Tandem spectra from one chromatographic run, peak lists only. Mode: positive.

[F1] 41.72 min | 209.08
191.122(100) / 149.021(96) / 167.000(52)

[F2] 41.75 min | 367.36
349.341(100) / 311.251(36) / 255.149(10) / 269.259(9) / 227.252(9)
350.258(9) / 283.226(8) / 241.210(8) / 339.277(6) / 309.308(5)
199.165(5)

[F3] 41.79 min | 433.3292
289.110(100) / 275.127(99) / 141.103(74) / 127.092(66) / 85.099(36)
307.132(23) / 293.172(19) / 149.060(18) / 415.423(8)

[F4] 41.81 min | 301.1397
283.247(100) / 284.204(34) / 227.237(26) / 273.228(26) / 245.264(19)
199.169(17) / 243.157(17) / 163.168(16) / 255.193(15) / 189.176(13)
213.759(11) / 207.214(10) / 259.274(9) / 155.146(9) / 257.240(9)
151.153(8) / 228.858(8) / 241.212(7)

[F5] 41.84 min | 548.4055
530.408(100) / 394.438(29) / 210.166(20) / 531.538(14) / 211.162(7)
227.146(5)

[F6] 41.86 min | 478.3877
433.373(100) / 460.493(12) / 461.471(7) / 432.497(7)

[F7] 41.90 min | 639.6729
583.319(100) / 622.532(41) / 581.374(40) / 621.558(26) / 326.363(21)
584.312(16) / 604.571(15) / 353.385(14) / 582.321(11) / 515.456(11)
314.293(11) / 527.383(10) / 594.404(8) / 580.526(7) / 430.390(7)
401.462(7) / 579.676(7) / 376.252(7)

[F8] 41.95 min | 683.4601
666.349(100) / 665.424(60) / 503.612(31) / 264.266(30) / 502.552(29)
625.573(23) / 265.325(14) / 498.358(14) / 521.604(12) / 520.590(12)
638.401(12) / 311.318(11) / 623.545(11) / 559.563(10) / 627.422(9)
505.516(9) / 607.769(9) / 353.314(8)

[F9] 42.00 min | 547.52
530.467(100) / 210.158(60) / 227.201(18) / 394.439(18) / 529.690(9)

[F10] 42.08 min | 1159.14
1141.842(100) / 868.767(82) / 585.351(49) / 1140.979(39) / 281.165(37)
914.304(30) / 1048.636(26) / 631.482(23) / 483.442(22) / 791.628(22)
877.550(21) / 255.064(20) / 570.482(19) / 413.227(18) / 848.723(17)
762.882(16) / 1116.085(16) / 1109.803(15)

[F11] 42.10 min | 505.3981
487.439(100) / 449.346(41) / 488.488(17) / 469.452(12) / 351.386(11)
445.388(10) / 448.304(9) / 459.406(8) / 496.751(6) / 447.340(6)
375.375(5) / 475.516(5) / 377.421(5) / 497.530(5) / 407.152(5)

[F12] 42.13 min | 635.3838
579.318(100) / 457.225(28) / 513.271(11) / 523.230(6)

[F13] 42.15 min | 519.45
407.327(100) / 406.369(65) / 501.463(40) / 504.444(20) / 365.403(13)
364.365(12) / 463.256(9) / 405.477(8) / 447.428(6) / 502.453(6)

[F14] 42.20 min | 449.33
431.423(100) / 309.221(13) / 391.374(13) / 123.097(13) / 413.470(10)
308.241(10) / 393.280(9) / 141.173(7) / 165.194(7) / 291.230(6)
432.420(6) / 142.180(6) / 289.200(5) / 137.166(5) / 337.290(5)
109.145(4) / 151.185(4) / 207.229(4)

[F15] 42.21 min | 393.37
393.370(100) / 183.138(36) / 123.116(30) / 375.361(29) / 137.132(27)
109.101(26) / 95.085(18) / 165.163(15) / 97.101(15) / 111.116(14)
151.148(14) / 113.059(13) / 155.106(12) / 376.258(10) / 179.179(10)
141.091(9) / 165.127(9) / 207.174(8)

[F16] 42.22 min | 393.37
375.391(100) / 376.311(36) / 357.388(17) / 309.358(14) / 281.213(13)
337.260(10) / 123.105(9) / 253.275(9) / 165.152(9) / 249.264(9)
295.278(8) / 347.339(7) / 151.129(7) / 109.103(7) / 267.285(7)
323.383(6) / 179.216(6) / 225.229(6)

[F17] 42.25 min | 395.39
377.408(100) / 359.419(39) / 191.214(15) / 378.374(14) / 149.183(13)
354.409(12) / 339.252(11) / 123.078(9) / 125.101(9) / 95.120(9)
233.295(8) / 111.125(7) / 165.179(6) / 335.220(5) / 167.191(5)
163.176(4) / 336.696(4) / 139.131(4)

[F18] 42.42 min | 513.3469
457.285(100) / 401.223(25) / 513.347(14)

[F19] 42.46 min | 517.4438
405.342(100) / 363.320(16) / 502.403(13) / 445.421(5)

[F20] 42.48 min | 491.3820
473.454(100) / 431.468(10) / 435.277(8) / 474.446(8) / 455.431(8)
123.146(8) / 433.417(7) / 445.402(7) / 446.402(4) / 109.082(4)

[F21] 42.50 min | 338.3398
321.352(100) / 303.326(47) / 282.269(11) / 240.275(8) / 212.223(8)
226.250(6)

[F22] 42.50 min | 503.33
391.202(100) / 363.171(56) / 307.108(28) / 447.264(25) / 335.140(17)
364.326(4)

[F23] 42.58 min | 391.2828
148.987(100) / 279.142(90) / 113.062(34) / 373.357(19) / 260.972(18)
167.012(18) / 71.067(11) / 335.178(7) / 363.272(6)

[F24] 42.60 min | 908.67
255.213(100) / 227.184(70) / 891.701(23) / 649.561(17) / 283.050(10)
648.550(5) / 890.795(5)

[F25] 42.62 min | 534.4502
95.085(100) / 123.115(99) / 109.101(95) / 97.064(87) / 241.170(79)
483.336(65) / 259.950(63) / 426.152(63) / 129.993(63) / 103.092(55)
106.863(52)

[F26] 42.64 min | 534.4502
516.486(100) / 517.305(47) / 474.534(15) / 498.346(14) / 476.439(11)
499.336(9) / 489.516(9) / 479.278(7) / 478.227(7) / 477.475(6)
447.510(5) / 268.277(5) / 488.666(5) / 416.759(5) / 460.485(5)
404.277(4) / 364.423(4) / 422.287(4)

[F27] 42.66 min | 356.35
339.342(100) / 338.369(63) / 310.375(8) / 282.317(7) / 311.365(5)
203.136(4)

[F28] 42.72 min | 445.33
139.097(100) / 307.180(65) / 427.312(63) / 289.137(59) / 314.341(55)
141.168(54) / 132.069(51) / 389.246(43) / 287.136(43) / 429.089(20)
305.164(16) / 333.338(15) / 99.081(13) / 428.252(10) / 149.015(9)
189.146(7) / 409.356(7) / 193.107(5)

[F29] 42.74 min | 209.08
149.031(100) / 191.031(99) / 167.043(51) / 182.234(9) / 139.118(7)

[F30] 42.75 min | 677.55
184.073(100) / 185.076(29) / 186.077(12)

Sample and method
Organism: Homo sapiens
Acquired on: LTQ Orbitrap Velos
Material: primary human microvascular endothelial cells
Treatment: icMERS-CoV infection
Time: 12 h
Method: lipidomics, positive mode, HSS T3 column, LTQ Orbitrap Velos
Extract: MPLEx chloroform phase (lipids)
Dataset: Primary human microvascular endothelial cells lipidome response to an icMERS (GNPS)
